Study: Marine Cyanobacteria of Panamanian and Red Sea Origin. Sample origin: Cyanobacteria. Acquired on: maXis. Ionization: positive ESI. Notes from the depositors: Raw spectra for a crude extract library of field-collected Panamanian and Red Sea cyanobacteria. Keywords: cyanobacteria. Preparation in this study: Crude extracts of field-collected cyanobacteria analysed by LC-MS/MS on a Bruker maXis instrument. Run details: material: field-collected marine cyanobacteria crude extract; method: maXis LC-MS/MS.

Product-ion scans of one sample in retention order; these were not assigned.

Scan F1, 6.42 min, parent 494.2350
mz,intensity
131.048,2
131.084,2
135.083,2
142.072,1
143.027,2
145.022,2
159.115,2
161.095,3
169.102,1
210.182,2
276.160,3
336.252,2
338.209,6
339.212,2
374.187,8
375.187,2
376.187,5
415.243,6
416.252,4
417.259,4
434.207,23
435.210,8
436.205,8
437.210,3
438.210,2
456.191,1
491.266,2
494.229,100

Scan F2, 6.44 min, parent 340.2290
mz,intensity
118.078,6
140.105,6
173.132,6
223.083,6
244.811,5
245.196,3
251.122,5
317.658,5
338.272,8
340.227,100

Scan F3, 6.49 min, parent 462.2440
mz,intensity
91.056,3
105.068,4
121.102,3
131.048,2
131.083,3
133.103,4
135.081,3
143.971,3
154.124,3
173.131,2
192.101,3
200.152,3
212.132,3
224.210,3
235.089,3
254.172,4
284.135,3
294.178,2
309.236,3
329.210,3
333.180,3
363.242,3
394.187,3
429.179,3
444.229,3
447.244,2
459.736,3
462.240,100

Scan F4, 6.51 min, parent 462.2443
mz,intensity
118.061,3
119.087,7
131.050,2
134.098,2
135.083,3
137.062,3
147.115,4
157.106,2
170.071,3
173.131,3
185.130,2
212.132,2
231.093,3
333.173,4
349.150,2
351.192,3
363.250,2
410.147,3
410.229,2
444.241,2
446.244,4
447.243,2
459.191,3
459.723,3
462.240,100

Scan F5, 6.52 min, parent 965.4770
mz,intensity
434.208,22
435.212,6
436.206,6
494.231,100
495.233,31
496.227,39
497.228,9

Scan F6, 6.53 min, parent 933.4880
mz,intensity
164.082,4
202.101,4
236.066,4
415.225,4
421.338,4
434.208,16
435.205,10
437.208,3
459.229,4
459.279,2
462.150,3
462.239,100
463.244,21
464.247,53
465.254,13
466.264,17
467.262,11
494.228,86
495.234,18
496.227,20
497.232,8
520.240,4

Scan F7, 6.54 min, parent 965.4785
mz,intensity
434.208,27
435.212,7
436.206,8
437.209,2
494.230,100
495.232,24
496.227,32
497.229,8

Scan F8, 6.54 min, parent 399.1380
mz,intensity
143.092,9
145.099,12
149.100,6
154.121,13
175.078,7
181.083,7
200.128,24
205.041,7
221.089,8
225.167,8
239.163,7
283.202,10
301.214,6
315.193,6
317.208,100
318.216,14
341.127,10
345.124,9
357.178,5
370.689,9
383.251,5

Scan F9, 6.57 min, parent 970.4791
mz,intensity
434.207,21
435.211,10
436.206,19
437.207,5
494.229,100
495.232,45
496.227,98
497.229,25
498.230,4

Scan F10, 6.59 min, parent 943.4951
mz,intensity
98.060,7
139.113,3
143.026,5
156.139,15
161.097,6
197.073,20
199.069,7
210.186,6
214.098,5
256.112,3
257.092,5
266.210,3
352.205,27
353.208,6
354.203,9
355.206,5
412.226,100
413.229,20
414.224,27
415.225,9
470.286,11
471.290,3
472.247,60
473.252,17
474.245,23
475.247,7
494.232,8
496.226,4

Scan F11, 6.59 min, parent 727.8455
mz,intensity
143.023,16
277.215,21
278.220,10
352.171,12
352.196,9
353.170,14
379.209,13
402.188,26
412.226,27
414.226,10
431.202,18
432.202,21
433.198,13
450.177,25
451.180,11
461.218,12
463.215,12
491.221,100
491.720,36
492.222,45
492.724,45
493.216,29
493.721,23
494.226,18
494.712,12
510.190,35
511.207,24
512.190,9

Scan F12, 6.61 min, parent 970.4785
mz,intensity
434.208,24
435.212,12
436.206,21
437.207,4
494.230,100
495.232,49
496.228,99
497.229,24
498.233,4

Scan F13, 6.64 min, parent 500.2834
mz,intensity
121.062,13
131.050,26
133.101,14
147.078,9
148.076,9
149.061,24
166.041,20
167.024,17
168.036,10
171.114,13
184.051,15
186.043,9
390.214,12
408.224,13
409.236,12
415.244,10
417.258,12
450.240,100
451.238,21
452.236,35
468.246,22
470.249,11
482.267,22
483.189,10
497.177,12
497.227,36
498.239,11
500.281,16

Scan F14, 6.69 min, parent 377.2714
mz,intensity
107.086,8
109.062,11
111.082,9
117.093,8
120.088,8
121.102,22
133.099,10
135.117,10
147.122,8
149.132,22
163.152,11
171.116,10
185.128,10
205.161,7
221.148,7
224.755,8
257.186,12
259.207,26
265.251,8
277.215,100
278.218,18
288.243,8
293.208,38
294.212,15
301.179,8
359.140,20
375.223,9
377.266,17

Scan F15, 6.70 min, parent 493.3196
mz,intensity
145.095,4
146.108,3
149.092,3
152.084,3
186.085,4
275.193,4
293.213,3
317.207,6
333.161,3
338.211,5
341.219,3
351.184,3
374.184,4
375.188,4
383.157,5
398.230,4
415.253,5
417.264,3
434.207,15
435.202,7
437.289,3
447.306,3
465.245,3
490.209,3
490.269,4
490.313,3
491.282,5
493.314,100

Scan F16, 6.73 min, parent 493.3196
mz,intensity
111.037,3
131.087,3
132.120,5
133.095,5
137.050,4
177.128,4
198.019,5
215.135,7
230.111,7
235.153,4
267.088,5
276.216,5
288.210,5
338.203,3
374.189,3
415.249,13
416.252,7
417.258,6
421.234,4
436.208,6
457.192,3
486.748,4
490.228,3
490.269,10
490.319,4
491.267,7
491.323,6
493.314,100

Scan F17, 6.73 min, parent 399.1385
mz,intensity
109.064,5
121.102,5
131.087,4
145.100,7
147.115,6
151.078,5
154.124,5
159.118,4
160.115,4
175.111,4
196.104,5
197.136,6
201.084,5
224.103,4
229.119,5
270.113,5
291.217,4
299.165,6
299.192,6
301.222,6
317.208,100
318.211,19
363.424,4
379.239,5
390.754,4
397.141,10
397.259,4
399.136,14

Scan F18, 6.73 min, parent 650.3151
mz,intensity
140.042,7
277.213,4
301.181,4
329.176,4
336.232,6
351.182,5
358.197,5
367.184,5
376.121,6
376.213,6
383.199,6
392.230,6
397.123,7
408.247,4
426.263,8
444.231,6
445.246,4
515.230,6
554.309,5
591.283,5
647.439,9
648.422,8
650.307,100

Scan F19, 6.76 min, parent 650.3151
mz,intensity
131.048,48
279.189,33
297.123,64
309.219,38
329.181,45
355.211,63
373.127,33
397.135,56
414.221,36
462.251,38
463.232,43
464.764,48
499.252,53
503.309,49
565.375,57
566.384,53
573.401,76
588.178,35
647.413,49
648.409,100

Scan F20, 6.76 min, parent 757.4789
mz,intensity
184.074,6
299.189,5
343.166,6
365.135,4
365.183,5
379.283,5
392.259,7
418.318,7
476.193,7
486.991,4
489.314,7
505.300,8
506.322,5
608.037,6
757.470,100

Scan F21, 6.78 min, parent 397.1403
mz,intensity
105.082,6
142.972,5
159.121,6
163.030,7
177.162,6
179.808,7
191.108,5
197.135,8
199.147,5
205.155,8
227.053,6
239.164,7
247.200,9
271.158,10
279.123,5
281.136,12
291.208,6
301.218,8
317.209,100
318.210,19
319.210,7
333.177,6
339.072,5
377.264,11
379.249,5
382.705,7
395.263,6
397.135,13

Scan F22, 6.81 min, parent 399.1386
mz,intensity
100.990,6
129.070,5
131.086,9
143.090,8
147.095,9
148.090,4
153.091,5
165.094,4
169.098,4
173.096,5
187.118,7
187.146,7
194.184,6
199.071,7
239.157,5
265.194,5
267.202,5
271.151,8
283.206,6
301.221,8
302.226,4
305.211,5
309.216,4
317.209,100
318.212,15
319.221,4
378.270,4
397.129,13

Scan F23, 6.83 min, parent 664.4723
mz,intensity
121.065,17
147.081,7
148.081,6
149.099,9
165.094,13
233.189,6
234.193,9
237.164,8
277.179,9
278.219,6
285.175,7
291.196,6
309.198,7
333.177,11
361.240,7
406.260,9
413.172,9
419.152,11
422.267,7
563.330,6
603.414,7
647.431,16
648.439,19
649.452,8
661.400,7
661.448,9
662.412,13
664.463,100

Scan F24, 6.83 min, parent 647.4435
mz,intensity
121.064,21
133.084,34
137.064,19
157.053,16
164.053,17
177.109,16
178.118,21
193.124,15
211.133,26
221.143,27
233.192,61
264.160,20
277.217,28
292.143,17
309.099,17
350.153,16
379.142,17
408.226,24
412.223,16
443.243,17
458.700,17
462.233,31
535.313,17
565.388,21
566.378,17
591.274,22
645.368,17
647.439,100

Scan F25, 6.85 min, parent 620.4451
mz,intensity
113.133,4
133.085,7
147.080,6
149.103,4
165.089,7
233.192,17
234.191,3
273.057,3
277.217,10
308.153,5
345.193,4
353.210,3
385.222,5
397.126,3
427.751,4
491.287,7
559.369,7
603.410,27
604.418,15
605.383,4
620.436,100

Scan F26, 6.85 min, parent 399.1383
mz,intensity
93.071,2
107.085,3
131.084,4
135.077,3
147.125,3
159.122,3
165.128,3
173.096,3
185.135,3
187.112,3
199.149,4
201.145,3
226.185,3
269.107,3
277.215,7
284.226,3
299.176,3
301.215,4
304.262,3
317.208,100
318.213,30
333.188,3
352.183,4
379.242,5
380.246,4
381.136,5
397.136,9
399.134,23

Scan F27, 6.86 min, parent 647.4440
mz,intensity
121.066,46
215.063,22
270.121,38
277.217,60
287.026,33
302.087,46
330.019,32
351.057,32
369.285,34
375.676,33
376.687,36
386.222,40
406.253,23
423.117,29
433.090,38
434.230,28
440.245,22
462.238,100
580.511,34
590.282,64
620.139,26
643.914,32
644.404,34

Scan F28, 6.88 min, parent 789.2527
mz,intensity
259.081,9
301.134,9
302.131,5
333.175,100
334.179,16
335.179,11
339.190,7
351.184,83
352.189,9
393.255,7
397.134,11
399.213,9
406.250,6
413.101,8
413.270,20
414.269,9
415.100,5
433.106,7
434.105,10
435.077,6
491.312,5
594.340,7
627.396,12
707.320,12
708.313,12
709.320,9
787.251,12
787.557,5

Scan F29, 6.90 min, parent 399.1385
mz,intensity
131.086,2
133.086,2
147.117,2
171.119,2
199.069,3
217.202,3
301.216,2
317.210,100
318.211,27
319.219,3
337.162,2
397.135,9

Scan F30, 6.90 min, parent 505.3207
mz,intensity
63.052,45
120.084,34
131.049,95
161.140,45
166.086,35
168.045,73
169.026,29
204.059,39
330.673,47
351.188,36
392.213,61
410.213,33
410.242,33
411.230,55
443.315,59
444.313,69
452.240,100
453.239,87
454.235,64
461.225,50
461.325,38
471.259,30
484.274,30
485.247,30
486.267,32
487.291,45
502.281,31
503.338,75

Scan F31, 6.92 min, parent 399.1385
mz,intensity
121.066,3
144.086,4
152.083,2
157.098,2
159.116,4
160.119,3
185.131,2
199.073,5
219.183,3
248.146,3
249.133,3
255.054,2
259.160,3
279.220,2
299.164,2
300.163,3
301.215,5
317.209,100
317.262,5
318.213,32
318.265,3
319.219,5
351.183,3
381.139,2
383.140,2
396.283,2
397.138,8
399.134,24

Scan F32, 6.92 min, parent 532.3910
mz,intensity
120.090,8
121.065,16
134.090,7
135.079,6
146.129,8
147.079,13
157.088,13
165.088,19
177.115,13
233.129,8
233.188,12
234.191,15
277.217,14
286.142,24
300.154,8
315.180,7
343.058,8
365.253,10
373.245,7
403.233,32
405.245,6
431.310,7
455.161,10
472.367,8
515.224,8
515.356,100
516.356,54
517.362,9

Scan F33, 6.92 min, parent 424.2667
mz,intensity
89.904,5
91.052,8
105.068,6
121.063,7
133.092,4
150.090,5
159.120,4
168.058,24
169.042,79
170.051,11
171.040,30
172.042,6
173.159,4
186.068,14
187.070,4
188.067,5
258.125,7
277.215,5
315.179,12
316.194,4
341.210,6
342.215,11
392.236,100
393.240,35
394.235,33
395.234,9
422.241,7
424.262,29

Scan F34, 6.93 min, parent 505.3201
mz,intensity
107.087,9
131.051,8
148.073,9
168.036,8
169.018,11
186.050,9
187.043,8
204.065,7
212.129,7
233.087,7
249.165,8
253.161,9
289.184,7
291.213,7
339.186,9
345.194,10
352.235,9
392.222,7
410.247,9
411.227,7
437.151,8
452.239,27
453.243,29
461.327,10
484.261,9
485.263,8
503.295,10
505.316,100

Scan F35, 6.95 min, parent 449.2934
mz,intensity
111.041,1
123.117,1
127.039,1
133.112,1
156.076,2
159.068,1
175.114,1
186.085,2
199.102,1
199.146,1
203.088,1
243.215,1
248.049,1
261.219,3
262.131,1
274.223,1
321.031,2
337.170,2
338.161,2
353.266,4
355.279,1
366.741,1
400.318,1
401.186,1
416.315,1
436.096,1
447.350,1
449.289,100

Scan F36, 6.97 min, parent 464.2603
mz,intensity
107.085,2
111.045,2
112.078,1
123.097,1
128.074,1
131.055,1
135.076,1
143.068,1
171.044,1
188.064,2
203.095,1
215.155,1
227.231,1
253.086,1
255.099,1
330.703,1
333.170,2
386.129,1
411.711,1
412.277,3
420.742,1
428.269,2
446.246,7
447.248,2
448.246,3
462.324,2
462.457,1
464.257,100

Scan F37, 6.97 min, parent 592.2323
mz,intensity
157.100,3
160.984,4
210.192,4
232.170,11
233.169,3
250.158,4
266.212,3
267.001,3
268.997,3
285.037,3
288.193,37
289.196,6
309.154,3
316.189,34
317.192,5
327.190,5
345.191,4
348.213,19
349.218,10
361.236,3
374.247,2
376.211,20
377.219,7
532.187,7
535.198,5
589.326,3
592.227,100

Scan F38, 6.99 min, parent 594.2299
mz,intensity
119.081,2
121.065,4
125.095,4
131.088,2
210.183,5
232.133,5
232.167,21
266.209,3
268.007,4
268.997,4
288.193,61
289.198,11
301.131,2
316.188,38
317.192,13
348.216,57
349.216,13
350.222,5
357.176,2
376.210,61
377.213,7
378.213,4
532.203,5
534.198,8
535.206,2
591.369,2
592.225,85
594.224,100

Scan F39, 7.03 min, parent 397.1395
mz,intensity
115.051,9
119.084,23
128.061,9
129.070,11
130.075,10
131.084,10
133.103,11
135.121,10
145.103,16
149.095,10
157.099,12
159.118,10
171.121,12
185.131,12
187.150,19
199.073,8
199.150,21
247.171,10
283.203,13
301.140,10
301.216,27
302.219,13
317.210,100
318.210,24
327.183,10
363.136,13
381.142,13
395.281,8

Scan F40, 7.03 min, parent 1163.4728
mz,intensity
327.193,8
333.161,9
348.223,10
357.174,12
358.178,10
376.205,9
449.205,8
522.256,9
592.224,100
593.226,28
593.294,8
594.223,65
594.310,6
595.229,41
596.238,13
812.239,5
813.237,20
814.239,8
815.224,14

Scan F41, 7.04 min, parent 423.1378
mz,intensity
169.039,4
170.060,4
175.119,3
188.082,4
279.114,4
303.240,5
320.065,3
323.260,4
341.208,100
342.217,25
343.221,4
344.258,4
345.255,4
366.237,3
390.307,4
392.231,8
421.131,14
421.181,4
421.239,15
423.134,18

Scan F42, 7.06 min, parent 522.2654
mz,intensity
121.064,2
169.041,2
174.091,3
175.073,2
182.079,2
228.075,2
310.252,3
382.250,2
409.257,2
426.260,4
434.243,39
435.244,13
436.241,12
437.240,3
441.263,16
442.259,4
443.275,5
444.225,3
445.231,2
446.224,2
462.234,5
494.264,2
504.246,34
505.249,9
506.246,15
506.328,2
507.250,4
522.259,100

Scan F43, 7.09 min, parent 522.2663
mz,intensity
166.087,1
183.054,1
192.106,1
211.053,1
227.198,1
272.087,1
310.253,1
408.250,2
426.264,4
426.333,1
434.243,29
435.246,12
436.241,12
437.245,3
438.240,1
441.261,4
442.272,2
444.230,2
445.278,1
446.227,2
462.238,3
464.239,2
484.273,1
504.251,22
505.254,9
506.249,9
507.250,3
522.260,100

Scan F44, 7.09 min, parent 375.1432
mz,intensity
93.070,4
105.068,6
107.084,4
109.101,6
121.100,7
133.103,7
135.116,8
139.110,4
147.116,5
149.097,5
149.130,3
150.133,3
161.136,4
185.135,4
193.005,3
207.142,10
223.172,3
241.194,5
249.031,3
259.207,5
277.217,56
278.222,6
293.210,100
294.211,16
295.216,4
357.147,7
359.140,5
373.131,4

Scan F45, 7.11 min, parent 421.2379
mz,intensity
109.101,4
141.089,4
146.983,4
166.124,5
209.105,5
217.087,5
221.052,10
245.232,7
251.138,6
263.242,5
279.000,6
281.117,7
321.138,9
321.241,4
339.193,4
341.208,14
342.217,4
344.259,4
347.215,5
348.157,5
355.281,6
359.223,5
419.277,6
421.234,100

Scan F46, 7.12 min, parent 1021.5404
mz,intensity
434.244,6
436.244,2
504.250,7
506.249,3
522.261,100
523.263,28
524.258,31
525.260,9

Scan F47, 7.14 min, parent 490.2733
mz,intensity
130.073,11
165.090,9
173.100,8
215.145,8
255.906,6
257.192,6
267.213,5
275.202,16
334.660,9
428.227,7
457.196,5
475.325,6
487.305,9
488.298,9
490.267,100

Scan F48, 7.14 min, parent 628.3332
mz,intensity
92.061,7
97.029,21
115.041,15
149.057,14
151.078,7
157.051,69
184.054,24
185.037,35
187.033,9
189.076,51
202.062,50
204.061,11
205.063,9
207.172,10
223.089,13
293.123,7
319.163,9
408.230,56
409.236,17
410.228,18
411.239,9
412.250,8
422.240,9
440.258,100
440.317,8
441.261,26
442.256,48
443.254,11

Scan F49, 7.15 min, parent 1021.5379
mz,intensity
311.145,2
384.657,2
393.196,2
426.273,3
434.239,10
462.193,3
478.195,3
490.267,4
491.244,3
492.244,3
504.249,15
505.249,4
506.244,5
507.253,2
520.258,2
522.260,100
523.263,33
524.260,28
525.254,5
526.270,5
527.829,3
553.252,3
641.367,2
666.396,2

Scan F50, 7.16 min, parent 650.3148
mz,intensity
115.039,1
118.126,1
131.047,1
148.074,1
301.139,2
302.144,1
303.092,1
373.136,1
377.125,1
408.246,2
409.389,1
414.219,1
426.265,1
430.218,1
444.230,2
446.223,1
462.238,5
463.240,1
464.240,3
554.316,1
590.288,4
591.290,1
592.285,1
650.308,100

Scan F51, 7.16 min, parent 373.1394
mz,intensity
93.100,2
124.076,3
135.116,4
145.102,3
148.118,2
149.133,4
179.145,2
185.127,3
207.142,3
235.213,3
241.193,2
259.123,3
259.210,2
265.248,3
271.235,3
277.214,16
285.199,4
293.209,100
294.212,18
299.205,2
309.173,7
310.186,3
327.185,13
331.182,2
345.193,6
349.187,3
371.263,3
373.134,11
